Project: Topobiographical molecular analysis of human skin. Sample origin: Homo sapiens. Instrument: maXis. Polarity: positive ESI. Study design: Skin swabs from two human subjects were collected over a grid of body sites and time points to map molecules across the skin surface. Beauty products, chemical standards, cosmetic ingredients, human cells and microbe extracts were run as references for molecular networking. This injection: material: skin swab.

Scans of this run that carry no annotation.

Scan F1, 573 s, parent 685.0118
115.1109: 227 / 159.1389: 161 / 173.1511: 373 / 231.1941: 188 / 233.1753: 165 / 243.1725: 177 / 269.7178: 192 / 272.2031: 188 / 366.1419: 177 / 521.3824: 196 / 681.4916: 180 / 682.5622: 310 / 683.4910: 188 / 685.0171: 1000

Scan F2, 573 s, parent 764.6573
136.1149: 102 / 159.0775: 86 / 195.1554: 80 / 224.0933: 80 / 283.2632: 875 / 284.2633: 233 / 307.2601: 211 / 328.7515: 80 / 423.3530: 83 / 760.5532: 83 / 761.5699: 83 / 762.5643: 179 / 762.6501: 172 / 764.6567: 1000

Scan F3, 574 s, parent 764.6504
115.1097: 77 / 173.1531: 84 / 175.1336: 79 / 283.2614: 910 / 284.2619: 146 / 307.2607: 174 / 310.2807: 84 / 337.1047: 84 / 366.1379: 123 / 407.3650: 79 / 545.3998: 97 / 745.6585: 91 / 762.6479: 211 / 764.6569: 1000

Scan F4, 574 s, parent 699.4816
115.1095: 42 / 173.1515: 56 / 272.1968: 35 / 309.2773: 60 / 310.2806: 31 / 369.2566: 46 / 687.5026: 39 / 688.5001: 43 / 696.0084: 736 / 696.5099: 1000 / 697.0109: 492 / 697.5113: 193 / 697.5593: 78 / 699.4902: 228

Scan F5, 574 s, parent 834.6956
121.0985: 100 / 293.1705: 147 / 309.2775: 1000 / 310.2817: 147 / 323.2229: 100 / 368.8669: 100 / 441.3474: 100 / 531.3741: 104 / 789.5610: 108 / 793.0117: 100 / 816.5872: 112 / 832.5996: 108 / 832.6870: 127 / 834.7011: 574

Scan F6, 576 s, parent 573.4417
171.1361: 55 / 181.1300: 65 / 259.0889: 65 / 261.1019: 69 / 261.1400: 92 / 271.8936: 60 / 283.2592: 62 / 337.1049: 177 / 365.1370: 147 / 408.2925: 60 / 413.3660: 85 / 423.1978: 60 / 424.3766: 60 / 573.4491: 1000

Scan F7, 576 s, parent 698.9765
115.1104: 44 / 173.1525: 56 / 243.1749: 41 / 272.1940: 34 / 309.2786: 96 / 445.3076: 37 / 687.4850: 67 / 687.9979: 56 / 695.0374: 39 / 696.0090: 1000 / 696.5089: 995 / 696.5839: 48 / 697.0095: 385 / 697.1614: 40

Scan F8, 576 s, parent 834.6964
187.1080: 105 / 233.1687: 138 / 269.7244: 109 / 309.2778: 1000 / 310.2801: 167 / 311.2899: 239 / 327.7575: 109 / 365.1301: 134 / 452.6630: 125 / 559.7615: 113 / 831.6086: 117 / 832.5960: 125 / 832.6830: 113 / 834.7036: 728

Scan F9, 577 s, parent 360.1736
105.0325: 238 / 106.0339: 35 / 163.0748: 1000 / 164.0795: 157 / 165.0760: 33

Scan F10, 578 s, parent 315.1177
105.0334: 441 / 107.9656: 71 / 111.1156: 75 / 149.0594: 1000 / 150.0626: 89 / 178.0925: 71 / 243.2171: 93 / 245.9471: 75 / 247.1364: 93 / 279.1669: 107 / 279.2304: 78 / 283.1942: 75 / 313.1574: 178 / 313.3632: 68

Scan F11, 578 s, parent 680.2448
173.1505: 53 / 233.1727: 56 / 283.2613: 78 / 284.2654: 37 / 337.1025: 631 / 338.1072: 159 / 343.2259: 39 / 365.1351: 1000 / 366.1381: 283 / 367.1405: 77 / 377.2058: 36 / 663.4537: 71 / 677.5298: 44 / 678.5208: 39

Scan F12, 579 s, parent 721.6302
152.1191: 92 / 177.0857: 76 / 243.1458: 92 / 265.1627: 76 / 283.2620: 1000 / 284.2650: 242 / 307.2628: 235 / 365.1290: 159 / 405.3274: 80 / 555.6484: 83 / 718.6140: 318 / 719.5200: 107 / 719.6109: 174 / 721.6328: 339

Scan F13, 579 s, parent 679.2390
115.1118: 43 / 173.1531: 34 / 262.1958: 31 / 283.2635: 161 / 284.2021: 31 / 284.2712: 34 / 309.2774: 67 / 337.1026: 520 / 338.1084: 224 / 365.1358: 1000 / 366.1390: 328 / 367.1389: 42 / 676.5132: 36 / 676.6050: 73

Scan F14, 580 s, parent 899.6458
97.1000: 106 / 115.1098: 151 / 117.0878: 190 / 173.1505: 208 / 231.1949: 88 / 291.2129: 130 / 365.1505: 99 / 619.4723: 92 / 737.5049: 102 / 896.6689: 1000 / 896.7707: 92 / 897.0624: 127 / 897.1758: 591 / 897.6760: 701

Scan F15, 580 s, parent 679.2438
177.0909: 33 / 283.2622: 85 / 337.1033: 590 / 338.1056: 149 / 339.1115: 40 / 365.1345: 1000 / 366.1373: 406 / 367.1417: 32 / 676.6078: 41

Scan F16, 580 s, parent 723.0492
175.1279: 83 / 283.2631: 1000 / 284.2656: 330 / 285.2627: 104 / 382.1052: 110 / 431.3138: 95 / 505.3279: 92 / 715.0499: 104 / 719.5399: 125 / 720.6359: 771 / 721.3176: 863 / 721.5137: 95 / 721.5306: 173 / 723.0587: 524

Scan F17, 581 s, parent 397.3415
97.1019: 77 / 107.0500: 61 / 107.0870: 61 / 109.0988: 61 / 117.0546: 77 / 132.8869: 61 / 133.0863: 80 / 159.1126: 64 / 174.9938: 61 / 191.0555: 74 / 199.0724: 61 / 337.1012: 64 / 395.3640: 321 / 397.3462: 1000

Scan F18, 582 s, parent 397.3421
107.0849: 43 / 129.9853: 56 / 142.0845: 61 / 143.0815: 72 / 147.1264: 45 / 158.9621: 45 / 167.1078: 45 / 234.1288: 52 / 291.0466: 54 / 299.1590: 79 / 327.1996: 54 / 343.2662: 52 / 395.3615: 47 / 397.3440: 1000

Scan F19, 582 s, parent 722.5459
115.1108: 170 / 173.1514: 124 / 231.1911: 95 / 283.2632: 628 / 284.2656: 265 / 307.2607: 119 / 309.2737: 89 / 382.1074: 91 / 714.5343: 77 / 718.6134: 82 / 719.4958: 75 / 719.6202: 75 / 720.6318: 387 / 722.5488: 1000

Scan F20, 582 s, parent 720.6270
115.1097: 184 / 173.1517: 320 / 214.1582: 163 / 231.1919: 146 / 233.1741: 190 / 269.7226: 211 / 283.2618: 663 / 299.2353: 173 / 405.3131: 170 / 715.0402: 170 / 717.5387: 173 / 718.5573: 197 / 718.6138: 313 / 720.6315: 1000

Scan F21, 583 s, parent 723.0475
115.1090: 48 / 117.0909: 43 / 173.1532: 61 / 231.1945: 54 / 233.1751: 49 / 283.2621: 208 / 284.2644: 82 / 365.1345: 51 / 381.1093: 61 / 714.0352: 53 / 720.6328: 255 / 721.3234: 84 / 721.4802: 52 / 723.0554: 1000

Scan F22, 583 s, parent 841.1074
115.1097: 179 / 117.0898: 218 / 173.1514: 270 / 203.1640: 123 / 214.1467: 111 / 227.1978: 250 / 229.2056: 123 / 233.1727: 135 / 365.1300: 135 / 837.6265: 163 / 838.6389: 849 / 838.7139: 139 / 839.1343: 1000 / 841.1157: 984

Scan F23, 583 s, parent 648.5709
175.1266: 52 / 255.2314: 138 / 256.2319: 40 / 295.1938: 70 / 309.2757: 54 / 310.2754: 45 / 337.1038: 1000 / 338.1079: 94 / 361.2356: 39 / 365.1334: 38 / 645.4827: 46 / 646.4904: 42 / 646.9837: 49 / 648.5724: 146

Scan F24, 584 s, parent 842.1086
115.0735: 121 / 115.1108: 199 / 117.0887: 205 / 173.1524: 209 / 227.2002: 313 / 231.1949: 121 / 233.1727: 182 / 838.1180: 138 / 838.6320: 653 / 839.1353: 1000 / 839.6387: 869 / 840.1332: 421 / 840.5968: 239 / 842.1116: 354

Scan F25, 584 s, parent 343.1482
105.0316: 517 / 107.0403: 79 / 163.0745: 1000 / 164.0769: 119 / 165.0787: 62 / 189.1313: 71 / 227.1873: 54 / 279.0939: 59 / 284.1754: 59 / 341.2655: 40

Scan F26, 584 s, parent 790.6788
108.8472: 108 / 117.0913: 179 / 200.8682: 108 / 232.1315: 108 / 307.2618: 104 / 309.2778: 696 / 310.2836: 433 / 463.2740: 108 / 619.4650: 133 / 706.9658: 108 / 720.4834: 117 / 727.4430: 117 / 788.6606: 337 / 790.6747: 1000

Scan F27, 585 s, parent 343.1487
97.0178: 101 / 105.0329: 508 / 106.0370: 78 / 107.0418: 65 / 107.9632: 65 / 152.0603: 65 / 163.0755: 1000 / 164.0789: 339 / 175.9538: 65 / 221.1123: 68 / 223.9238: 68 / 289.2553: 78 / 299.0756: 85 / 343.1446: 65

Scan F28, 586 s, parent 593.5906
141.1099: 62 / 263.2271: 65 / 263.2819: 73 / 293.1725: 82 / 295.2166: 73 / 309.3263: 179 / 310.3097: 1000 / 311.3120: 386 / 327.3333: 152 / 373.2060: 62 / 415.3936: 62 / 581.3542: 68 / 590.9604: 68 / 593.5980: 622

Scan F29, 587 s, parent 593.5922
175.1345: 86 / 226.9406: 50 / 259.1977: 50 / 283.2617: 75 / 293.1716: 203 / 309.3231: 249 / 310.3098: 1000 / 311.3113: 420 / 327.3386: 190 / 328.3418: 65 / 352.8022: 54 / 489.8465: 50 / 584.4166: 52 / 593.5975: 680

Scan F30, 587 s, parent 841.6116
115.1097: 143 / 117.0906: 138 / 140.0232: 67 / 173.1544: 286 / 185.1415: 79 / 231.1936: 198 / 289.2351: 91 / 291.2175: 88 / 311.2188: 86 / 429.2787: 74 / 838.6370: 814 / 839.1352: 1000 / 839.6377: 685 / 841.6111: 871

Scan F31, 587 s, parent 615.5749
175.1333: 57 / 177.1228: 62 / 283.2768: 78 / 309.2777: 98 / 310.2760: 73 / 323.2273: 62 / 337.1027: 111 / 349.2078: 62 / 357.0610: 73 / 379.8802: 67 / 395.3605: 73 / 448.1272: 80 / 613.4857: 67 / 615.5770: 1000

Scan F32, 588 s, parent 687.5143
255.2392: 80 / 260.1140: 94 / 283.2610: 115 / 300.2699: 98 / 307.2612: 125 / 309.2768: 1000 / 310.2782: 404 / 365.1317: 122 / 401.2328: 101 / 667.2839: 91 / 684.5579: 84 / 685.3601: 105 / 685.4996: 265 / 687.5187: 801

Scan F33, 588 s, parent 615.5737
181.0927: 45 / 207.2126: 50 / 237.0189: 47 / 255.2535: 43 / 280.1746: 48 / 309.2764: 114 / 313.2016: 45 / 337.1015: 48 / 344.8968: 45 / 357.0656: 47 / 416.3427: 68 / 612.1783: 52 / 613.4855: 62 / 615.5790: 1000

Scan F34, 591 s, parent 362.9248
90.9795: 79 / 104.8665: 70 / 105.0320: 488 / 106.0361: 67 / 107.9661: 73 / 158.9608: 67 / 163.0742: 1000 / 164.0767: 460 / 165.1450: 76 / 212.9207: 73 / 243.0999: 110 / 321.1040: 70 / 361.2432: 67 / 361.3491: 70

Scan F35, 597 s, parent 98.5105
90.0029: 1000

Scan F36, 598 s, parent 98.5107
89.0084: 524 / 90.0087: 1000 / 91.0077: 738

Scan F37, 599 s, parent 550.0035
115.9575: 364 / 339.9355: 100 / 508.9821: 230 / 525.9850: 221 / 526.4896: 165 / 526.9894: 893 / 527.4906: 257 / 536.9958: 94 / 537.5010: 94 / 537.9984: 105 / 538.4983: 1000 / 538.9962: 252 / 539.5031: 225 / 550.0107: 96

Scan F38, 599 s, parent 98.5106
88.5069: 183 / 89.5056: 379 / 90.0053: 81 / 90.5058: 71 / 91.5034: 78 / 98.5105: 1000

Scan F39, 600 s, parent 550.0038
115.9594: 230 / 133.9688: 182 / 525.9862: 150 / 526.9921: 828 / 527.4915: 272 / 527.9928: 96 / 529.4904: 143 / 533.9973: 113 / 536.9957: 87 / 537.4958: 119 / 538.4982: 1000 / 539.0004: 274 / 539.5003: 206 / 541.5011: 78

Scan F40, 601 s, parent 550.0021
115.9575: 195 / 509.4787: 112 / 525.9921: 131 / 526.9899: 1000 / 527.4913: 548 / 527.9914: 179 / 529.4877: 123 / 537.4985: 115 / 538.0135: 166 / 538.5001: 805 / 538.9999: 430 / 539.4971: 187 / 540.4990: 120 / 548.4937: 112
